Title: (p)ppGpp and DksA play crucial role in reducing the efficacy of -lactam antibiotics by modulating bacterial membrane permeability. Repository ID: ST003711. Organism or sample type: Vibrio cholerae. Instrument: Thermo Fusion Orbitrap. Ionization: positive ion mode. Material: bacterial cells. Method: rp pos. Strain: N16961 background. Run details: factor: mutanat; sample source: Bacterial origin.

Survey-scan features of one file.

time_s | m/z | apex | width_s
153 | 129.055 | 5.2e3 | 64
153 | 175.112 | 4.6e3 | 39
153 | 117.055 | 4.6e3 | 18
153 | 115.050 | 4.4e3 | 67
153 | 187.097 | 4.3e3 | 32
153 | 155.134 | 3.4e3 | 18
153 | 226.159 | 3.4e3 | 30
155 | 115.112 | 2.4e4 | 168
155 | 136.076 | 2.4e4 | 12
155 | 87.044 | 1.7e4 | 239
155 | 141.091 | 1.2e4 | 39
155 | 159.138 | 1.1e4 | 200
155 | 135.945 | 1.0e4 | 53
155 | 211.133 | 3.1e3 | 23
155 | 113.964 | 3.0e3 | 12
155 | 203.059 | 2.9e3 | 11
157 | 237.185 | 5.8e3 | 16
157 | 246.145 | 4.6e3 | 9
157 | 223.160 | 4.2e3 | 11
157 | 128.107 | 3.3e3 | 11
157 | 243.196 | 2.8e3 | 7
159 | 135.081 | 1.9e4 | 197
159 | 143.118 | 1.2e4 | 14
159 | 356.069 | 1.2e4 | 161
159 | 163.112 | 1.0e4 | 186
159 | 184.969 | 7.8e3 | 42
159 | 406.353 | 7.7e3 | 7
159 | 331.284 | 7.1e3 | 289
159 | 213.123 | 4.3e3 | 34
159 | 194.162 | 3.9e3 | 101
159 | 189.112 | 3.7e3 | 27
159 | 263.043 | 2.7e3 | 11
160 | 133.101 | 1.2e4 | 12
160 | 143.082 | 4.6e3 | 73
160 | 141.014 | 4.1e3 | 21
160 | 122.081 | 3.4e3 | 14
160 | 138.055 | 3.4e3 | 23
160 | 391.115 | 3.2e3 | 19
162 | 374.098 | 3.4e4 | 188
162 | 255.268 | 1.2e4 | 159
